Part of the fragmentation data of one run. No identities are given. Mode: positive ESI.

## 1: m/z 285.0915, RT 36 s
285.093  999 / 275.985  26 / 274.949  27 / 267.083  33 / 247.241  32 / 243.079  103 / 241.061  27 / 240.089  101 / 239.087  465 / 222.064  79 / 220.020  31 / 210.091  48 / 206.977  31 / 193.015  26 / 185.030  30 / 184.045  285 / 180.048  90 / 174.976  32 / 171.001  31 / 157.021  28 / 154.033  165 / 142.033  76 / 134.029  62 / 131.975  25 / 112.008  29 / 109.054  39 / 88.021  49 / 74.876  28

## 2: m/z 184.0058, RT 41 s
184.009  999 / 180.022  55 / 177.978  153 / 177.946  55 / 174.984  55 / 165.999  104 / 163.013  55 / 162.100  83 / 159.972  325 / 154.990  49 / 143.116  52 / 134.012  78 / 131.971  107 / 130.041  354 / 126.091  161 / 125.019  63 / 120.046  83 / 113.967  144 / 102.959  92 / 98.972  60 / 94.064  55 / 92.053  58

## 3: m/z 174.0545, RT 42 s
174.053  760 / 168.006  118 / 167.984  137 / 167.953  133 / 166.037  106 / 160.006  94 / 159.058  98 / 159.008  200 / 157.141  129 / 156.137  999 / 155.043  98 / 154.985  67 / 153.030  114 / 150.015  517 / 149.939  98 / 149.041  149 / 140.024  149 / 135.006  114 / 114.091  94 / 106.989  78 / 99.015  125 / 91.886  118 / 90.903  82 / 85.066  118 / 85.027  86 / 84.079  125

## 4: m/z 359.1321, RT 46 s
348.849  40 / 339.045  31 / 338.000  28 / 331.987  38 / 331.186  28 / 318.978  27 / 313.078  60 / 293.027  48 / 291.061  71 / 290.930  30 / 290.052  52 / 272.050  28 / 230.997  33 / 200.030  26 / 199.082  30 / 198.086  55 / 196.095  28 / 190.982  28 / 188.038  30 / 186.046  27 / 181.046  45 / 180.070  172 / 171.947  38 / 163.078  135 / 156.017  30 / 124.038  26 / 84.088  80 / 83.085  999

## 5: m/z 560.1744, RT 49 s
486.969  48 / 467.264  50 / 459.204  64 / 396.057  71 / 382.695  61 / 382.122  68 / 382.084  48 / 381.114  332 / 355.072  61 / 347.074  89 / 345.047  41 / 341.227  45 / 333.925  43 / 301.167  52 / 284.068  41 / 266.975  54 / 254.044  77 / 224.086  43 / 221.063  52 / 220.064  419 / 203.052  130 / 202.052  999 / 152.966  62 / 149.061  95 / 140.102  80 / 122.095  289 / 122.066  68 / 83.084  157

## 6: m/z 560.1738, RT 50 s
557.195  42 / 543.063  38 / 518.022  45 / 511.992  60 / 500.116  38 / 433.043  42 / 430.003  38 / 383.114  49 / 382.102  79 / 381.112  561 / 346.075  51 / 305.031  46 / 274.048  42 / 261.074  46 / 258.954  46 / 253.965  41 / 222.056  88 / 221.062  55 / 220.062  366 / 204.043  53 / 203.055  81 / 202.052  999 / 202.018  41 / 197.092  49 / 136.058  59 / 123.106  65 / 122.094  74 / 83.085  101

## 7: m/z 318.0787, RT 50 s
316.038  76 / 313.048  84 / 311.042  152 / 299.263  81 / 295.065  497 / 294.724  121 / 292.947  76 / 290.058  438 / 287.943  123 / 277.056  107 / 272.048  999 / 272.012  118 / 271.080  95 / 254.154  129 / 254.039  185 / 250.986  70 / 230.997  132 / 197.131  70 / 195.055  107 / 194.056  107 / 172.044  73 / 154.033  87 / 150.062  93 / 149.081  70 / 149.059  140 / 143.973  81 / 137.971  98 / 135.940  90

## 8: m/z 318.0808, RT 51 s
316.300  97 / 315.072  94 / 314.076  78 / 313.074  173 / 311.035  241 / 296.064  175 / 295.065  777 / 293.023  447 / 290.062  387 / 277.053  154 / 272.048  999 / 267.943  71 / 254.039  230 / 242.112  71 / 237.030  73 / 227.125  71 / 198.067  81 / 197.062  71 / 194.061  94 / 192.127  84 / 185.096  78 / 172.044  162 / 172.021  89 / 156.986  71 / 150.063  256 / 149.066  154 / 135.935  259 / 131.976  131

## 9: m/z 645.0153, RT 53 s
645.013  999 / 629.311  624 / 602.088  583 / 566.090  479 / 547.112  687 / 508.937  541 / 504.005  500 / 500.663  645 / 482.933  603 / 481.534  479 / 476.541  562 / 468.069  500 / 453.021  458 / 440.012  500 / 432.957  416 / 382.085  500 / 378.018  666 / 362.366  458 / 359.011  479 / 337.199  562 / 306.003  541 / 283.153  520 / 277.003  458 / 241.070  458 / 225.041  437 / 208.799  520 / 149.060  583 / 134.045  479

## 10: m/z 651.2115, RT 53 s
618.151  72 / 550.056  100 / 534.738  79 / 510.012  93 / 487.047  86 / 486.023  100 / 482.380  83 / 480.567  79 / 477.386  65 / 471.043  65 / 456.524  76 / 453.026  114 / 452.118  90 / 417.471  76 / 392.803  72 / 340.224  86 / 339.214  93 / 338.103  69 / 337.212  86 / 337.104  999 / 337.055  65 / 337.024  69 / 326.878  86 / 323.106  83 / 313.208  90 / 293.085  90 / 293.034  72 / 210.089  114

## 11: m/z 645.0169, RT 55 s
621.987  489 / 603.913  466 / 602.003  555 / 576.406  999 / 531.935  355 / 504.001  511 / 500.011  555 / 497.073  599 / 495.992  400 / 488.286  688 / 465.027  400 / 459.953  355 / 420.098  599 / 381.884  466 / 378.026  400 / 374.008  400 / 354.044  400 / 337.215  355 / 288.870  755 / 243.097  666 / 182.085  377 / 157.046  422 / 149.063  533 / 100.076  489

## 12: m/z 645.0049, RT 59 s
643.328  552 / 636.004  657 / 621.582  500 / 580.789  842 / 571.822  999 / 570.898  789 / 543.068  473 / 538.830  421 / 521.060  500 / 505.024  552 / 485.844  631 / 478.438  605 / 461.896  526 / 459.931  684 / 455.021  526 / 453.865  710 / 452.154  894 / 446.875  421 / 423.008  500 / 418.164  894 / 371.211  421 / 340.890  552 / 300.914  421

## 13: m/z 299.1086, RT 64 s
297.196  53 / 294.952  53 / 293.082  70 / 286.945  51 / 280.980  68 / 275.112  82 / 273.046  51 / 261.219  56 / 260.006  73 / 257.039  53 / 255.887  51 / 254.851  51 / 235.027  93 / 191.020  76 / 163.115  70 / 163.046  135 / 152.937  65 / 139.012  68 / 137.069  96 / 136.063  999 / 135.932  51 / 133.083  65 / 121.105  79 / 120.033  59 / 95.086  90

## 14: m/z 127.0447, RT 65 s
109.031  365 / 102.969  686 / 102.949  124 / 84.958  999 / 84.043  153 / 82.064  168

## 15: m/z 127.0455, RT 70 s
125.001  247 / 109.030  259 / 105.040  358 / 103.006  308 / 84.959  999 / 80.050  222

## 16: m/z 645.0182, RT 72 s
641.825  761 / 606.023  405 / 598.814  666 / 584.644  428 / 577.962  571 / 573.649  428 / 551.190  595 / 546.111  405 / 544.287  452 / 541.923  405 / 490.757  524 / 466.859  690 / 466.457  571 / 388.749  405 / 376.844  500 / 372.981  500 / 365.137  405 / 358.909  595 / 353.135  524 / 305.142  642 / 305.072  999 / 266.982  833 / 203.023  595

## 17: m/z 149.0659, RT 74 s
123.881  223 / 121.031  247 / 105.032  999 / 80.943  247

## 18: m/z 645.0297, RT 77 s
636.267  605 / 555.840  578 / 544.566  631 / 540.484  999 / 538.132  683 / 526.051  447 / 525.417  526 / 519.964  736 / 516.875  500 / 513.077  683 / 508.854  500 / 474.833  447 / 438.947  447 / 434.880  972 / 417.811  526 / 414.469  789 / 410.794  736 / 400.986  552 / 378.000  605 / 359.383  447 / 340.763  447 / 311.069  868 / 241.019  709 / 229.068  500 / 149.062  552 / 82.948  552

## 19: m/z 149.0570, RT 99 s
149.060  999 / 144.049  71 / 132.002  77 / 131.051  44 / 127.038  40 / 105.035  220 / 102.971  48 / 84.046  46 / 81.032  67

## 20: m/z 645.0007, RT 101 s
645.009  749 / 642.184  524 / 619.418  699 / 580.803  724 / 572.769  524 / 530.100  475 / 491.362  724 / 487.786  500 / 486.413  949 / 485.490  799 / 482.902  500 / 470.714  999 / 464.952  500 / 446.108  574 / 436.851  899 / 425.103  624 / 417.831  549 / 412.809  450 / 412.103  500 / 410.331  674 / 377.115  949 / 371.939  749 / 344.834  524 / 337.103  874 / 290.870  475 / 153.190  500 / 149.062  624 / 130.935  599

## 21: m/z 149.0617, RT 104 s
149.060  999 / 146.025  61 / 132.004  80 / 131.989  66 / 131.071  53 / 131.031  80 / 126.951  58 / 109.939  48 / 105.033  162 / 103.057  56

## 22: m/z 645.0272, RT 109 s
623.201  388 / 622.053  333 / 548.261  314 / 539.042  425 / 533.201  500 / 530.809  333 / 525.838  425 / 524.821  296 / 512.984  518 / 494.016  333 / 486.941  832 / 468.292  352 / 451.199  296 / 444.894  296 / 438.486  333 / 431.512  407 / 414.330  555 / 382.995  407 / 370.432  999 / 320.959  444 / 319.105  425 / 308.944  518 / 298.364  352 / 272.083  314 / 250.942  352 / 142.015  388

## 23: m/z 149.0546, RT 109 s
137.160  535 / 133.980  624 / 132.004  482 / 131.028  446 / 130.048  285 / 130.012  303 / 122.965  285 / 115.038  410 / 108.973  589 / 105.031  999 / 97.008  428 / 84.958  464

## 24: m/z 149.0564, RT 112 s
149.060  999 / 130.046  67 / 122.019  150 / 105.031  145 / 101.989  75

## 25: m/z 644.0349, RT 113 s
592.854  473 / 572.728  815 / 566.983  999 / 548.792  500 / 542.131  605 / 538.875  999 / 531.310  473 / 529.429  710 / 521.908  447 / 521.402  447 / 483.651  473 / 480.063  473 / 476.943  579 / 452.391  553 / 452.008  579 / 436.356  579 / 427.959  553 / 411.441  605 / 407.369  973 / 406.352  868 / 397.999  553 / 385.233  447 / 358.231  605 / 263.095  710 / 220.944  815 / 185.137  421 / 179.016  526 / 127.032  579

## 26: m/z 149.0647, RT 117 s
137.024  483 / 132.001  882 / 131.101  350 / 130.050  766 / 127.015  316 / 126.037  483 / 122.020  266 / 121.120  466 / 117.050  383 / 105.035  999 / 102.996  400

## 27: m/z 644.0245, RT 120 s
637.733  534 / 580.348  441 / 562.604  813 / 555.132  581 / 550.845  418 / 526.171  441 / 523.002  511 / 498.088  511 / 492.751  837 / 476.478  697 / 475.992  697 / 475.039  557 / 464.488  628 / 451.896  767 / 435.940  581 / 435.694  465 / 427.903  441 / 386.227  999 / 377.966  488 / 372.781  743 / 327.233  395 / 324.962  534 / 311.181  395 / 309.140  488 / 295.025  395 / 268.111  511 / 215.032  488 / 201.081  511

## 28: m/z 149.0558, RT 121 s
145.985  447 / 132.102  841 / 131.931  683 / 131.089  762 / 126.996  683 / 122.029  762 / 113.987  500 / 108.962  552 / 105.030  946 / 104.006  605 / 84.959  999

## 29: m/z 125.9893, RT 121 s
108.042  93 / 104.968  79 / 102.972  256 / 84.959  999 / 81.067  148

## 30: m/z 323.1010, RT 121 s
323.099  999 / 321.180  61 / 321.151  46 / 305.230  46 / 294.926  64 / 278.840  48 / 267.041  51 / 264.896  66 / 256.887  51 / 253.040  56 / 245.074  74 / 231.991  54 / 231.014  64 / 226.066  51 / 220.036  117 / 204.892  43 / 198.102  61 / 181.109  117 / 171.118  54 / 169.066  43 / 168.071  66 / 161.015  69 / 156.015  87 / 143.003  51 / 138.092  61 / 136.998  46 / 133.063  54 / 129.101  69

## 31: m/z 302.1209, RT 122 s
302.123  203 / 260.113  239 / 259.108  999 / 257.045  82 / 242.082  129 / 241.104  259 / 238.999  73 / 231.115  96 / 217.094  329 / 217.000  96 / 201.074  118 / 200.147  70 / 200.073  602 / 199.085  68 / 183.073  152 / 182.063  222 / 180.104  70 / 178.067  79 / 173.084  68 / 172.075  270 / 157.064  70 / 154.939  93 / 145.105  76 / 144.086  110 / 143.116  135 / 127.053  70 / 109.050  73 / 108.043  82

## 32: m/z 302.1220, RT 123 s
302.121  239 / 299.990  63 / 284.120  86 / 283.108  283 / 269.084  53 / 261.110  53 / 260.111  84 / 259.111  999 / 249.048  51 / 242.082  86 / 241.097  262 / 233.065  53 / 231.118  93 / 218.098  58 / 217.101  163 / 217.068  65 / 200.070  407 / 199.088  162 / 196.042  49 / 182.063  146 / 181.068  68 / 173.083  61 / 172.077  202 / 171.088  104 / 156.953  70 / 155.045  67 / 148.084  60 / 133.084  51

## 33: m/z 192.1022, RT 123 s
192.104  999 / 189.051  107 / 175.974  57 / 170.974  57 / 167.978  48 / 167.962  40 / 166.029  55 / 150.088  97 / 149.943  44 / 149.084  34 / 135.046  48 / 132.080  46

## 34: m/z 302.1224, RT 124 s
302.120  654 / 284.106  143 / 283.110  423 / 260.117  106 / 259.107  863 / 256.997  130 / 242.080  290 / 241.098  470 / 232.123  95 / 231.921  92 / 223.080  126 / 223.052  99 / 222.932  109 / 219.102  126 / 217.100  402 / 201.071  99 / 200.071  999 / 199.086  95 / 194.903  99 / 188.049  99 / 186.098  116 / 183.045  157 / 182.063  140 / 172.074  286 / 172.040  116 / 144.082  177 / 108.044  89 / 107.082  89

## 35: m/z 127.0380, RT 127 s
127.039  999 / 108.047  61 / 102.970  44 / 86.964  44 / 84.960  387

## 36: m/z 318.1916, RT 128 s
318.195  999 / 312.694  74 / 299.264  111 / 297.081  129 / 288.065  95 / 276.173  77 / 256.910  65 / 248.897  83 / 242.111  74 / 238.953  105 / 232.203  65 / 225.081  71 / 202.104  52 / 197.988  52 / 182.026  52 / 181.050  77 / 175.102  83 / 159.113  77 / 157.090  200 / 152.105  77 / 152.029  151 / 150.181  52 / 150.064  267 / 149.063  148 / 112.082  58 / 108.045  95 / 86.092  117 / 85.027  111

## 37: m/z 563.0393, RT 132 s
563.039  38 / 561.026  37 / 544.278  40 / 539.406  35 / 506.219  49 / 477.471  40 / 449.883  65 / 428.362  44 / 398.378  40 / 347.008  40 / 345.002  53 / 343.006  40 / 341.019  44 / 311.025  100 / 310.138  43 / 295.005  115 / 294.017  197 / 293.077  40 / 293.014  999 / 292.952  40 / 291.145  313 / 276.125  38 / 271.033  71 / 230.115  71 / 181.115  41 / 172.075  37 / 140.070  34 / 123.067  71

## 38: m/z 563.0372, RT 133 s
560.786  26 / 545.804  27 / 526.914  28 / 520.171  39 / 498.484  32 / 476.785  29 / 473.990  26 / 452.439  29 / 446.923  38 / 424.051  35 / 363.022  38 / 345.007  52 / 311.035  71 / 301.038  29 / 295.007  74 / 294.018  105 / 293.170  27 / 293.056  27 / 293.014  999 / 292.962  31 / 292.857  28 / 291.144  30 / 272.030  40 / 271.035  128 / 250.066  39 / 212.058  28 / 187.109  25 / 156.014  36

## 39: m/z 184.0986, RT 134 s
184.099  999 / 180.019  62 / 177.035  72 / 168.060  92 / 166.086  65 / 162.993  111 / 162.006  141 / 159.969  249 / 142.038  52 / 141.961  115 / 138.087  69 / 131.973  98 / 124.076  377 / 113.962  69 / 109.068  105 / 98.987  105 / 97.972  190

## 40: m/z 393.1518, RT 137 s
393.147  999 / 390.867  95 / 386.860  91 / 375.204  159 / 368.920  106 / 367.139  91 / 361.118  98 / 345.007  95 / 339.006  132 / 327.976  125 / 320.136  106 / 316.952  110 / 314.898  83 / 301.115  110 / 300.103  204 / 297.091  87 / 294.726  117 / 269.001  95 / 268.002  102 / 241.097  102 / 240.086  201 / 230.103  106 / 217.098  121 / 216.091  280 / 149.084  98 / 147.959  102 / 147.113  98 / 126.090  140

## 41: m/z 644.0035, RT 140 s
644.003  999 / 640.990  96 / 593.963  57 / 591.614  64 / 572.868  72 / 565.006  53 / 560.927  55 / 549.490  55 / 548.645  75 / 544.206  53 / 529.434  94 / 513.968  100 / 513.722  57 / 498.044  70 / 472.734  68 / 461.003  62 / 449.945  57 / 430.071  51 / 412.805  57 / 371.069  57 / 347.122  85 / 345.117  57 / 291.055  72 / 260.112  83 / 260.077  68 / 247.057  55 / 202.091  60 / 125.032  60

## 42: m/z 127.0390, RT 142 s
127.040  999 / 102.959  50 / 84.958  398 / 84.935  67

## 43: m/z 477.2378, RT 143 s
477.233  999 / 426.994  66 / 412.035  78 / 404.395  85 / 393.977  51 / 368.164  59 / 356.185  61 / 334.015  68 / 315.948  66 / 310.377  59 / 302.177  88 / 250.950  51 / 218.953  51 / 216.134  90 / 213.125  54 / 185.005  54 / 184.945  59 / 182.995  61 / 177.020  61 / 175.121  200 / 175.026  56 / 170.087  54 / 164.070  98 / 143.992  73 / 140.070  64 / 140.020  51 / 112.086  59 / 75.045  54

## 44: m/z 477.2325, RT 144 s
477.232  999 / 475.326  56 / 460.147  45 / 443.507  59 / 428.670  54 / 410.894  45 / 387.200  49 / 375.341  40 / 369.913  64 / 367.080  38 / 364.918  48 / 364.064  56 / 346.968  56 / 303.772  38 / 303.092  57 / 275.028  38 / 242.150  40 / 233.099  40 / 208.986  37 / 204.101  57 / 201.101  46 / 175.121  57 / 167.010  48 / 150.101  38 / 149.081  46 / 136.011  37 / 133.084  41 / 127.110  41

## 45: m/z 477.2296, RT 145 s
477.230  999 / 475.282  80 / 466.054  71 / 446.209  66 / 436.883  63 / 431.964  80 / 419.077  91 / 409.924  82 / 397.672  107 / 390.055  82 / 389.857  71 / 351.149  60 / 346.913  63 / 339.672  82 / 337.102  66 / 335.144  60 / 313.968  88 / 279.118  71 / 269.086  77 / 216.104  102 / 203.112  206 / 179.068  110 / 175.148  99 / 175.122  110 / 175.036  71 / 169.012  60 / 159.013  71 / 144.988  112

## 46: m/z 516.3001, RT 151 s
516.298  380 / 514.273  193 / 502.038  187 / 500.275  181 / 499.280  999 / 499.204  310 / 476.444  158 / 472.495  158 / 457.972  205 / 451.080  181 / 448.503  158 / 443.008  158 / 433.973  175 / 426.730  164 / 414.506  257 / 390.950  187 / 386.167  158 / 356.843  164 / 344.258  181 / 300.121  187 / 266.992  175 / 258.119  169 / 215.145  169 / 194.086  152 / 183.154  234 / 140.009  199 / 89.059  152 / 81.105  152

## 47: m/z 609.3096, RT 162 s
609.307  999 / 607.213  11 / 606.145  16 / 540.008  11 / 537.930  9 / 537.368  9 / 507.242  13 / 466.953  10 / 451.874  9 / 441.012  14 / 436.003  9 / 433.002  11 / 432.018  14 / 388.008  11 / 384.052  11 / 357.850  11 / 348.891  12 / 318.899  10 / 316.169  10 / 291.175  9 / 269.175  10 / 262.127  9 / 259.082  10 / 244.121  12 / 196.987  11 / 186.135  16 / 169.041  11 / 140.072  11

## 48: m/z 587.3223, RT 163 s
587.328  999 / 570.197  113 / 506.533  110 / 501.236  117 / 465.301  103 / 433.968  120 / 425.435  106 / 371.960  110 / 367.012  103 / 359.229  130 / 357.179  185 / 342.228  168 / 332.371  137 / 316.354  117 / 305.144  172 / 304.973  117 / 293.105  106 / 221.137  158 / 219.016  96 / 218.134  151 / 215.144  103 / 211.108  148 / 197.128  165 / 178.938  96 / 175.119  124 / 133.089  113 / 90.064  100 / 89.060  281

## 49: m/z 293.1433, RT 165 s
293.144  999 / 285.065  52 / 285.035  47 / 277.183  59 / 271.136  94 / 266.988  67 / 251.083  79 / 246.070  89 / 233.025  45 / 227.119  129 / 226.041  72 / 209.858  57 / 204.091  45 / 199.075  59 / 198.125  62 / 194.070  49 / 177.021  52 / 163.035  111 / 154.075  59 / 145.017  54 / 140.988  52 / 139.089  67 / 133.087  69 / 125.034  54 / 117.072  64 / 114.094  49 / 105.033  54 / 99.080  45

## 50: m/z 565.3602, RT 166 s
565.367  435 / 547.331  999 / 471.053  124 / 467.067  153 / 466.918  129 / 430.479  109 / 419.921  114 / 402.864  104 / 385.169  134 / 337.105  114 / 321.881  114 / 310.111  109 / 309.065  193 / 296.114  134 / 283.176  134 / 282.066  109 / 281.995  183 / 265.165  134 / 258.996  143 / 210.032  139 / 200.115  168 / 194.885  139 / 189.052  109 / 177.109  193 / 140.064  124 / 136.063  129 / 133.088  415 / 89.059  529

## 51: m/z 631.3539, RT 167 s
631.345  999 / 620.628  118 / 588.193  84 / 585.299  115 / 543.309  93 / 531.313  90 / 526.274  87 / 508.897  90 / 508.006  81 / 463.952  95 / 451.093  79 / 406.839  87 / 397.133  79 / 337.195  81 / 337.107  90 / 297.932  93 / 245.113  90 / 221.091  76 / 219.132  109 / 211.091  76 / 203.080  76 / 195.128  104 / 177.107  185 / 155.048  90 / 133.087  275 / 111.045  76 / 107.069  84 / 89.059  261

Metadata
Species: Homo sapiens
Mass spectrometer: impact
Time: day 18
Material: feces
Extract: ethanol-water (9:1)
Method: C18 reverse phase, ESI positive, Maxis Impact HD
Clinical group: healthy
Dataset: Malawi Legume Study
MassIVE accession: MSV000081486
